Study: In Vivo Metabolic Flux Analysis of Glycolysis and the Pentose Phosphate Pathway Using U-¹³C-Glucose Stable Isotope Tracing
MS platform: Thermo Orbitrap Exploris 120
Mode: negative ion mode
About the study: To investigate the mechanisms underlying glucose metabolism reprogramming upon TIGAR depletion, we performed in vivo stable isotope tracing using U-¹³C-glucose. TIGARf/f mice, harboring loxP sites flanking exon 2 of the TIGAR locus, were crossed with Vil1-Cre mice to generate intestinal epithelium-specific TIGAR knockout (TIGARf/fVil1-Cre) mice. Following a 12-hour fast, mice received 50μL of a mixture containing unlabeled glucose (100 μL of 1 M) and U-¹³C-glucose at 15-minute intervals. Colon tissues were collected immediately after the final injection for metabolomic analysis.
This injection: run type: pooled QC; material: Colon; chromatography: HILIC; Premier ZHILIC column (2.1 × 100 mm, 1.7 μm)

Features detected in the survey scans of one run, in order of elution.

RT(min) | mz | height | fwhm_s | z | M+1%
1.30 | 88.0404 | 8.0e4 | 4 | - | -
1.30 | 128.0175 | 6.1e4 | 5 | - | -
1.30 | 99.0087 | 2.8e5 | 2 | 1 | 4
1.30 | 101.0244 | 2.2e5 | 3 | 1 | 4
1.30 | 111.0088 | 2.2e5 | 3 | 1 | 5
1.30 | 85.0295 | 1.8e5 | 3 | 1 | 5
1.30 | 71.0138 | 1.7e5 | 3 | 1 | 5
1.30 | 135.8948 | 1.2e5 | 4 | - | -
1.30 | 83.0138 | 1.1e5 | 3 | 1 | 5
1.30 | 114.9493 | 8.7e4 | 4 | - | -
1.30 | 122.0346 | 3.4e4 | 4 | - | -
1.31 | 84.9906 | 2.0e5 | 3 | - | -
1.31 | 85.0295 | 1.7e5 | 1 | 1 | 5
1.31 | 75.0088 | 1.4e5 | 3 | - | -
1.31 | 104.0128 | 1.0e5 | 4 | - | -
1.31 | 98.0248 | 5.6e4 | 3 | - | -
1.32 | 98.9490 | 1.4e5 | 1 | - | -
1.33 | 98.9490 | 1.8e5 | 3 | - | -
1.33 | 158.1186 | 3.2e4 | 6 | - | -
1.34 | 85.0043 | 2.7e5 | 3 | - | -
1.34 | 114.9493 | 1.0e5 | 10 | - | -
1.34 | 87.0034 | 8.5e4 | 3 | - | -
1.35 | 94.9950 | 1.8e5 | 2 | - | -
1.35 | 119.9761 | 2.7e5 | 5 | - | -
1.35 | 118.0158 | 1.6e5 | 2 | - | -
1.35 | 87.0087 | 9.3e4 | 11 | - | -
1.35 | 136.0264 | 8.5e4 | 3 | - | -
1.35 | 100.9461 | 6.9e4 | 10 | - | -
1.35 | 94.0298 | 3.1e4 | 2 | - | -
1.36 | 98.9490 | 2.2e5 | 5 | - | -
1.36 | 98.0248 | 5.5e4 | 4 | - | -
1.37 | 96.0203 | 2.5e5 | 3 | - | -
1.37 | 101.0608 | 1.6e5 | 7 | - | -
1.37 | 152.0353 | 1.4e5 | 4 | - | -
1.37 | 140.0353 | 1.0e5 | 4 | 1 | 10
1.37 | 122.0249 | 9.2e4 | 4 | - | -
1.37 | 94.0298 | 3.3e4 | 3 | - | -
1.37 | 153.0306 | 2.8e4 | 4 | - | -
1.38 | 89.0244 | 2.7e5 | 2 | - | -
1.38 | 87.0034 | 1.1e5 | 7 | - | -
1.38 | 124.0405 | 5.9e4 | 4 | - | -
1.38 | 82.0298 | 3.0e5 | 4 | 1 | 6
1.38 | 137.9867 | 6.2e4 | 10 | - | -
1.39 | 84.9906 | 3.1e5 | 3 | - | -
1.39 | 80.9652 | 1.6e5 | 4 | - | -
1.39 | 79.9573 | 6.9e4 | 4 | - | -
1.40 | 109.0156 | 1.8e5 | 15 | - | -
1.40 | 156.9446 | 6.3e4 | 26 | - | -
1.40 | 100.9259 | 6.3e4 | 8 | - | -
1.40 | 103.0176 | 5.4e4 | 9 | - | -
1.40 | 133.0147 | 3.9e4 | 5 | - | -
1.41 | 119.0237 | 1.9e5 | 10 | - | -
1.41 | 117.9314 | 3.7e4 | 6 | - | -
1.41 | 147.0424 | 3.5e4 | 8 | - | -
1.41 | 158.0347 | 2.9e4 | 6 | - | -
1.41 | 82.0172 | 2.6e4 | 6 | - | -
1.41 | 123.0312 | 2.5e4 | 9 | - | -
1.42 | 144.0316 | 1.9e5 | 10 | - | -
1.42 | 123.0187 | 1.2e5 | 6 | - | -
1.42 | 134.0233 | 7.6e4 | 4 | - | -
1.42 | 157.0394 | 5.7e4 | 11 | - | -
1.42 | 142.0159 | 3.5e4 | 6 | - | -
1.42 | 111.0313 | 3.4e4 | 7 | - | -
1.42 | 134.0108 | 1.3e5 | 9 | - | -
1.42 | 79.0176 | 1.3e5 | 8 | - | -
1.42 | 106.0285 | 9.6e4 | 8 | - | -
1.42 | 94.0047 | 3.3e4 | 9 | - | -
1.42 | 130.0284 | 3.0e4 | 8 | - | -
1.42 | 94.0176 | 2.6e4 | 9 | - | -
1.43 | 146.0346 | 2.8e5 | 10 | - | -
1.43 | 134.0473 | 2.7e5 | 8 | - | -
1.43 | 109.0156 | 1.9e5 | 5 | - | -
1.43 | 119.0364 | 6.8e4 | 8 | - | -
1.43 | 133.0394 | 6.1e4 | 7 | - | -
1.43 | 134.0345 | 5.5e4 | 9 | - | -
1.43 | 131.0236 | 4.9e4 | 12 | - | -
1.43 | 146.9873 | 3.3e4 | 12 | - | -
1.43 | 95.0363 | 3.1e4 | 8 | - | -
1.43 | 156.0190 | 3.1e4 | 8 | - | -
1.43 | 107.0363 | 2.8e4 | 7 | - | -
1.43 | 139.0070 | 2.6e4 | 5 | - | -
1.44 | 145.0268 | 2.7e5 | 11 | - | -
1.44 | 104.0129 | 2.3e5 | 10 | - | -
1.44 | 91.0553 | 2.2e5 | 3 | 1 | 8
1.44 | 108.0316 | 1.4e5 | 9 | - | -
1.44 | 124.0075 | 1.1e5 | 7 | - | -
1.44 | 112.9993 | 1.1e5 | 9 | - | -
1.44 | 90.0098 | 8.2e4 | 11 | - | -
1.44 | 107.0238 | 8.1e4 | 10 | - | -
1.44 | 98.0248 | 7.1e4 | 2 | - | -
1.44 | 149.0341 | 5.9e4 | 14 | - | -
1.44 | 107.0124 | 5.7e4 | 8 | - | -
1.44 | 145.0394 | 4.8e4 | 11 | - | -
1.44 | 133.0266 | 4.7e4 | 10 | - | -
1.44 | 148.0502 | 4.6e4 | 8 | - | -
1.44 | 97.9313 | 3.4e4 | 7 | - | -
1.44 | 125.0105 | 2.6e4 | 8 | - | -
1.44 | 101.0608 | 2.5e5 | 3 | - | -
1.44 | 151.0401 | 1.8e5 | 3 | - | -
1.44 | 147.0186 | 1.1e5 | 10 | - | -
1.44 | 85.0295 | 9.8e4 | 11 | - | -
1.44 | 88.0404 | 9.6e4 | 11 | - | -
1.44 | 80.9168 | 9.1e4 | 5 | - | -
1.44 | 82.0285 | 8.5e4 | 8 | - | -
1.44 | 71.0138 | 8.1e4 | 2 | - | -
1.44 | 130.0663 | 6.4e4 | 2 | - | -
1.44 | 126.0309 | 4.6e4 | 25 | - | -
1.44 | 107.0504 | 4.6e4 | 3 | - | -
1.44 | 115.9447 | 4.5e4 | 4 | - | -
1.44 | 157.0132 | 3.7e4 | 3 | - | -
1.44 | 103.0401 | 3.2e4 | 32 | - | -
1.44 | 83.0125 | 3.1e4 | 9 | - | -
1.44 | 99.0088 | 2.9e4 | 7 | - | -
1.44 | 143.0362 | 2.8e4 | 10 | - | -
1.44 | 159.0425 | 2.6e4 | 8 | - | -
1.45 | 98.9490 | 1.6e5 | 5 | - | -
1.45 | 128.0354 | 1.0e5 | 3 | - | -
1.45 | 94.9807 | 9.9e4 | 5 | - | -
1.45 | 100.9336 | 8.0e4 | 24 | - | -
1.45 | 78.9189 | 7.6e4 | 6 | - | -
1.45 | 130.0873 | 6.5e4 | 27 | - | -
1.45 | 155.0020 | 6.3e4 | 9 | - | -
1.45 | 143.1077 | 6.2e4 | 38 | - | -
1.45 | 149.0278 | 4.8e4 | 2 | - | -
1.45 | 143.0714 | 4.7e4 | 6 | - | -
1.45 | 157.0506 | 3.3e4 | 3 | - | -
1.46 | 92.0255 | 2.9e5 | 3 | - | -
1.46 | 101.0244 | 2.4e5 | 2 | - | -
1.46 | 136.9914 | 1.1e5 | 3 | - | -
1.47 | 73.0295 | 3.3e5 | 5 | - | -
1.47 | 79.9573 | 2.1e5 | 2 | - | -
1.47 | 111.9752 | 1.1e5 | 2 | - | -
1.47 | 83.0251 | 1.1e5 | 3 | - | -
1.47 | 95.9522 | 8.5e4 | 2 | - | -
1.47 | 100.0403 | 3.8e4 | 4 | - | -
1.47 | 154.9474 | 3.6e4 | 5 | - | -
1.47 | 137.0245 | 3.1e4 | 4 | - | -
1.47 | 126.9050 | 2.9e5 | 5 | - | -
1.47 | 84.9907 | 2.8e5 | 7 | - | -
1.47 | 116.0718 | 3.9e4 | 49 | - | -
1.47 | 137.0104 | 3.6e4 | 10 | - | -
1.47 | 116.9153 | 3.5e4 | 2 | - | -
1.48 | 122.0347 | 5.1e4 | 6 | - | -
1.49 | 112.9858 | 1.8e5 | 3 | - | -
1.49 | 101.0608 | 2.3e5 | 5 | - | -
1.49 | 109.0156 | 1.4e5 | 7 | - | -
1.51 | 131.0713 | 1.8e5 | 2 | - | -
1.51 | 92.0254 | 5.0e4 | 4 | - | -
1.51 | 110.0359 | 4.3e4 | 5 | - | -
1.52 | 99.9258 | 1.7e5 | 4 | - | -
1.52 | 114.9493 | 9.5e4 | 5 | - | -
1.52 | 135.8948 | 5.5e4 | 4 | - | -
1.52 | 80.0016 | 1.6e5 | 3 | - | -
1.52 | 98.0248 | 5.5e4 | 4 | - | -
1.52 | 71.0138 | 5.2e4 | 2 | 1 | 7
1.52 | 74.0247 | 4.9e4 | 19 | - | -
1.53 | 96.0203 | 1.6e5 | 8 | - | -
1.53 | 117.0557 | 1.3e5 | 1 | - | -
1.53 | 125.0469 | 9.5e4 | 3 | 1 | 6
1.53 | 116.9243 | 6.1e4 | 2 | - | -
1.54 | 98.9490 | 1.5e5 | 4 | - | -
1.54 | 87.0034 | 7.4e4 | 5 | - | -
1.54 | 85.0043 | 2.8e5 | 3 | - | -
1.54 | 111.0200 | 2.1e5 | 6 | - | -
1.54 | 110.0360 | 5.0e4 | 2 | - | -
1.55 | 145.0268 | 1.2e5 | 10 | - | -
1.55 | 87.0451 | 1.0e5 | 2 | 1 | 7
1.55 | 83.0138 | 4.1e4 | 3 | - | -
1.56 | 142.9986 | 1.2e5 | 3 | - | -
1.56 | 88.0404 | 1.1e5 | 9 | - | -
1.56 | 71.0502 | 5.9e4 | 4 | - | -
1.56 | 111.0088 | 5.7e4 | 5 | - | -
1.56 | 116.0717 | 3.7e4 | 2 | - | -
1.58 | 87.0451 | 9.2e4 | 3 | 1 | 7
1.58 | 112.0156 | 4.7e4 | 5 | - | -
1.59 | 73.0295 | 2.5e5 | 9 | - | -
1.59 | 106.9185 | 1.4e5 | 2 | - | -
1.59 | 136.0264 | 4.9e4 | 4 | - | -
1.59 | 79.0176 | 3.1e4 | 1 | - | -
1.60 | 130.0873 | 6.0e4 | 5 | - | -
1.63 | 85.0294 | 1.2e5 | 2 | - | -
1.63 | 111.0200 | 2.2e5 | 4 | - | -
1.63 | 98.9490 | 1.6e5 | 3 | - | -
1.63 | 153.0669 | 9.6e4 | 4 | 1 | 7
1.63 | 114.9493 | 7.7e4 | 2 | - | -
1.63 | 109.0156 | 7.3e4 | 2 | - | -
1.63 | 158.0822 | 4.0e4 | 8 | 1 | 9
1.63 | 124.9881 | 4.0e4 | 2 | - | -
1.63 | 101.0244 | 3.8e4 | 9 | - | -
1.64 | 134.8946 | 2.7e5 | 3 | - | -
1.64 | 111.0088 | 2.2e5 | 3 | 1 | 6
1.64 | 122.9757 | 2.1e5 | 2 | 1 | 3
1.64 | 99.9258 | 1.3e5 | 3 | - | -
1.64 | 102.0196 | 9.9e4 | 5 | 1 | 5
1.64 | 74.0247 | 6.0e4 | 7 | - | -
1.64 | 94.9806 | 5.8e4 | 5 | - | -
1.64 | 98.0248 | 5.7e4 | 11 | - | -
1.64 | 100.9461 | 5.3e4 | 4 | - | -
1.64 | 79.0175 | 3.8e4 | 4 | - | -
1.65 | 129.0193 | 2.6e5 | 12 | 1 | 8
1.65 | 126.9050 | 2.2e5 | 10 | - | -
1.65 | 134.0472 | 2.2e5 | 5 | - | -
1.65 | 83.0138 | 1.9e5 | 10 | 1 | 5
1.65 | 147.0298 | 8.9e4 | 11 | 1 | 5
1.65 | 104.0128 | 7.5e4 | 6 | - | -
1.66 | 87.0088 | 2.1e5 | 3 | 1 | 7
1.66 | 84.9906 | 1.4e5 | 9 | - | -
1.66 | 96.0204 | 1.4e5 | 4 | - | -
1.66 | 124.9881 | 4.1e4 | 4 | 1 | 6
1.66 | 93.0458 | 2.8e4 | 6 | - | -
1.66 | 87.0034 | 7.6e4 | 6 | 1 | 3
1.66 | 136.0264 | 5.7e4 | 3 | - | -
1.67 | 108.0316 | 4.9e4 | 10 | - | -
1.67 | 126.0309 | 4.8e4 | 8 | - | -
1.67 | 155.0019 | 3.1e4 | 11 | - | -
1.68 | 134.8946 | 2.4e5 | 4 | - | -
1.68 | 111.0200 | 2.1e5 | 2 | - | -
1.68 | 98.9490 | 1.5e5 | 4 | - | -
1.69 | 100.0040 | 6.3e4 | 5 | - | -
1.69 | 116.0717 | 4.3e4 | 8 | - | -
1.69 | 135.8948 | 3.1e4 | 12 | - | -
1.70 | 145.0268 | 9.8e4 | 4 | - | -
1.70 | 114.9493 | 9.6e4 | 4 | - | -
1.70 | 129.0557 | 8.5e4 | 2 | 1 | 10
1.70 | 130.0873 | 6.3e4 | 5 | - | -
1.71 | 73.0295 | 2.1e5 | 2 | - | -
1.72 | 134.8946 | 2.5e5 | 4 | - | -
1.72 | 111.0200 | 2.2e5 | 4 | - | -
1.72 | 85.0294 | 1.2e5 | 3 | - | -
1.73 | 98.9490 | 1.5e5 | 3 | - | -
1.73 | 129.0557 | 1.3e5 | 2 | 1 | 7
1.73 | 74.0247 | 5.5e4 | 4 | - | -
1.73 | 93.0458 | 3.1e4 | 5 | - | -
1.74 | 134.0472 | 2.1e5 | 4 | - | -
1.75 | 104.0128 | 7.3e4 | 3 | - | -
1.76 | 99.9258 | 1.4e5 | 7 | - | -
1.76 | 88.0404 | 1.2e5 | 4 | - | -
1.76 | 114.9493 | 8.6e4 | 3 | - | -
1.76 | 112.9993 | 4.5e4 | 7 | - | -
1.77 | 111.0200 | 2.3e5 | 2 | - | -
1.77 | 118.9269 | 1.8e5 | 10 | - | -
1.77 | 111.0088 | 1.3e5 | 5 | - | -
1.77 | 145.0267 | 9.2e4 | 2 | - | -
1.77 | 87.0034 | 7.2e4 | 8 | 1 | 2
1.77 | 94.9806 | 5.2e4 | 5 | - | -
1.78 | 71.0138 | 3.2e5 | 2 | - | -
1.78 | 87.0451 | 1.9e5 | 2 | - | -
1.78 | 135.9710 | 4.1e4 | 12 | - | -
1.78 | 80.9168 | 3.4e4 | 12 | - | -
1.79 | 84.9906 | 1.4e5 | 3 | - | -
1.79 | 102.0197 | 5.1e4 | 10 | - | -
1.79 | 115.0037 | 9.7e4 | 4 | 1 | 4
1.80 | 79.9572 | 8.0e4 | 1 | - | -
1.81 | 80.0016 | 1.5e5 | 2 | - | -
1.81 | 104.0128 | 8.5e4 | 2 | - | -
1.82 | 75.0087 | 7.6e4 | 1 | - | -
1.82 | 115.0401 | 3.2e4 | 11 | - | -
1.83 | 79.9573 | 2.6e5 | 3 | - | -
1.83 | 111.0200 | 2.3e5 | 7 | - | -
1.83 | 108.0203 | 1.0e5 | 1 | - | -
1.83 | 82.9609 | 7.0e4 | 4 | - | -
1.83 | 98.0248 | 5.9e4 | 5 | - | -
1.83 | 137.0068 | 5.6e4 | 3 | - | -
1.83 | 71.0502 | 3.1e4 | 3 | - | -
1.84 | 117.0207 | 1.8e5 | 5 | 1 | 7
1.85 | 88.0404 | 1.3e5 | 7 | - | -
1.85 | 126.0309 | 6.6e4 | 6 | - | -
1.85 | 100.9336 | 6.1e4 | 8 | - | -
1.85 | 92.0254 | 6.0e4 | 9 | - | -
1.86 | 71.0138 | 3.2e5 | 4 | - | -
1.86 | 75.0087 | 2.7e5 | 3 | 1 | 3
1.86 | 118.0159 | 2.3e5 | 5 | 1 | 5
1.86 | 145.0268 | 2.2e5 | 10 | 1 | 12
1.86 | 73.0295 | 2.0e5 | 3 | - | -
1.86 | 104.0128 | 1.7e5 | 5 | - | -
1.86 | 134.8947 | 1.2e5 | 3 | - | -
1.86 | 92.0128 | 9.6e4 | 10 | - | -
1.86 | 112.9993 | 8.0e4 | 10 | - | -
1.86 | 106.0285 | 7.0e4 | 7 | - | -
1.86 | 82.0285 | 5.8e4 | 8 | - | -
1.86 | 103.0176 | 5.4e4 | 5 | - | -
1.86 | 100.9461 | 5.1e4 | 9 | - | -
1.86 | 103.0037 | 4.2e4 | 3 | - | -
1.86 | 150.0184 | 4.0e4 | 5 | - | -
1.86 | 122.0232 | 3.8e4 | 6 | - | -
1.86 | 134.0233 | 3.7e4 | 7 | - | -
1.87 | 96.0203 | 3.0e5 | 9 | 1 | 4
1.87 | 134.0472 | 2.6e5 | 7 | - | -
1.87 | 136.0263 | 1.1e5 | 5 | - | -
1.87 | 134.0108 | 1.0e5 | 5 | - | -
1.87 | 101.0608 | 9.1e4 | 12 | - | -
1.87 | 138.0560 | 7.4e4 | 4 | - | -
1.87 | 87.0034 | 6.7e4 | 4 | - | -
1.87 | 122.0346 | 5.3e4 | 5 | - | -
1.87 | 134.0345 | 4.4e4 | 4 | - | -
1.87 | 107.0125 | 4.0e4 | 9 | - | -
1.87 | 148.0503 | 3.4e4 | 6 | - | -
1.87 | 111.0312 | 2.6e4 | 6 | - | -
1.87 | 84.9906 | 2.6e5 | 5 | - | -
1.87 | 109.0156 | 1.5e5 | 6 | 1 | 4
1.87 | 98.9490 | 1.3e5 | 5 | - | -
1.87 | 90.0097 | 6.1e4 | 9 | - | -
1.87 | 129.0558 | 5.1e4 | 2 | - | -
1.87 | 135.9710 | 4.4e4 | 25 | - | -
1.87 | 79.9575 | 4.4e4 | 2 | - | -
1.87 | 145.0506 | 3.7e4 | 6 | - | -
1.88 | 85.0294 | 2.6e5 | 5 | - | -
1.88 | 112.0152 | 1.3e5 | 5 | - | -
1.88 | 108.0316 | 8.9e4 | 10 | - | -
1.88 | 79.0176 | 8.9e4 | 7 | - | -
1.88 | 130.0873 | 7.7e4 | 9 | - | -
1.88 | 122.9757 | 5.8e4 | 7 | - | -
1.88 | 113.0244 | 2.7e4 | 6 | - | -
1.89 | 112.9857 | 2.0e5 | 9 | - | -
1.89 | 114.9493 | 9.8e4 | 8 | - | -
1.89 | 156.0191 | 2.7e4 | 6 | - | -
1.89 | 84.9907 | 3.0e5 | 4 | - | -
1.89 | 111.0200 | 2.4e5 | 4 | - | -
1.89 | 98.9490 | 1.4e5 | 7 | - | -
1.89 | 101.0244 | 1.3e5 | 2 | - | -
1.89 | 83.0502 | 7.2e4 | 3 | 1 | 10
1.89 | 74.0248 | 6.5e4 | 4 | - | -
1.89 | 106.9185 | 4.4e4 | 2 | - | -
1.90 | 126.9050 | 2.3e5 | 3 | - | -
1.90 | 111.0088 | 9.7e4 | 5 | - | -
1.90 | 136.0265 | 8.8e4 | 4 | - | -
1.90 | 80.9168 | 5.5e4 | 5 | - | -
1.90 | 158.0822 | 4.1e4 | 3 | - | -
1.91 | 73.0295 | 2.3e5 | 4 | - | -
1.91 | 99.9258 | 1.5e5 | 14 | - | -
1.91 | 156.9446 | 5.9e4 | 36 | - | -
1.91 | 116.0717 | 5.6e4 | 7 | - | -
1.91 | 78.9189 | 5.2e4 | 5 | - | -
1.91 | 134.0472 | 2.3e5 | 4 | - | -
1.91 | 109.0296 | 9.2e4 | 3 | 1 | 9
1.91 | 114.9493 | 8.5e4 | 4 | - | -
1.91 | 99.0451 | 6.8e4 | 4 | 1 | 6
1.91 | 81.0346 | 4.5e4 | 4 | - | -
1.92 | 101.0244 | 1.6e5 | 4 | 1 | 6
1.92 | 83.0502 | 7.5e4 | 3 | 1 | 9
1.94 | 85.0295 | 2.8e5 | 4 | - | -
1.94 | 112.9995 | 4.7e4 | 6 | - | -
1.94 | 93.0458 | 4.5e4 | 12 | 1 | 7
1.94 | 124.9881 | 3.1e4 | 7 | - | -
1.95 | 129.0193 | 2.2e5 | 6 | 1 | 6
1.95 | 99.0087 | 1.5e5 | 15 | 1 | 7
1.95 | 130.0873 | 6.6e4 | 2 | - | -
1.95 | 90.0188 | 2.7e4 | 4 | - | -
1.96 | 84.9907 | 1.9e5 | 10 | - | -
1.96 | 135.0313 | 1.5e5 | 4 | 1 | 6
1.96 | 111.0088 | 1.3e5 | 6 | - | -
1.96 | 145.0143 | 8.2e4 | 13 | - | -
1.96 | 93.0458 | 5.5e4 | 5 | 1 | 6
1.96 | 115.0037 | 4.4e4 | 6 | - | -
1.96 | 144.0019 | 3.1e4 | 9 | - | -
1.97 | 134.8946 | 2.2e5 | 9 | - | -
1.97 | 111.0200 | 2.0e5 | 3 | - | -
1.97 | 104.0128 | 8.3e4 | 6 | - | -
1.97 | 136.0264 | 7.0e4 | 10 | - | -
1.97 | 100.9461 | 4.6e4 | 3 | - | -
1.97 | 88.0121 | 1.5e5 | 5 | - | -
1.97 | 121.0156 | 1.4e5 | 6 | - | -
1.99 | 122.9759 | 1.1e5 | 3 | - | -
1.99 | 125.0245 | 2.6e4 | 4 | - | -
2.01 | 74.0247 | 8.9e4 | 5 | - | -
2.01 | 101.0608 | 7.0e4 | 5 | - | -
2.01 | 120.0347 | 2.6e4 | 2 | - | -
2.02 | 134.0472 | 2.2e5 | 5 | - | -
2.03 | 144.0666 | 1.5e5 | 2 | 1 | 7
2.03 | 126.0309 | 6.0e4 | 15 | - | -
2.04 | 74.0247 | 1.4e5 | 5 | 1 | 3
2.05 | 126.9050 | 1.9e5 | 15 | - | -
2.05 | 146.9660 | 3.5e4 | 13 | - | -
2.06 | 98.0248 | 9.2e4 | 15 | - | -
2.06 | 130.0873 | 7.4e4 | 8 | - | -
2.06 | 94.9806 | 6.4e4 | 4 | - | -
2.06 | 98.0359 | 2.7e4 | 3 | - | -
2.07 | 84.9906 | 1.3e5 | 3 | - | -
2.07 | 127.0400 | 1.1e5 | 5 | - | -
2.07 | 114.9493 | 8.6e4 | 9 | - | -
2.07 | 87.0037 | 5.9e4 | 2 | - | -
2.07 | 131.0714 | 4.7e4 | 4 | 1 | 6
2.07 | 85.0295 | 1.1e5 | 2 | - | -
2.07 | 103.0401 | 3.7e4 | 10 | - | -
2.09 | 98.9490 | 1.3e5 | 5 | - | -
2.09 | 116.0717 | 4.5e4 | 3 | - | -
2.10 | 134.8946 | 2.6e5 | 5 | - | -
2.10 | 104.0128 | 7.5e4 | 5 | - | -
2.10 | 121.0506 | 3.2e4 | 3 | - | -
2.11 | 92.0259 | 2.6e4 | 3 | - | -
2.13 | 118.0590 | 6.0e4 | 1 | 1 | 12
2.13 | 130.0509 | 4.4e4 | 4 | - | -
2.13 | 122.9757 | 1.7e5 | 5 | - | -
2.13 | 118.0159 | 1.0e5 | 5 | - | -
2.13 | 133.0157 | 5.2e4 | 3 | - | -
2.14 | 85.0295 | 1.4e5 | 6 | - | -
2.14 | 99.9258 | 1.3e5 | 6 | - | -
2.14 | 100.9336 | 1.0e5 | 4 | - | -
2.14 | 115.9208 | 9.9e4 | 4 | - | -
2.14 | 111.0088 | 8.7e4 | 5 | - | -
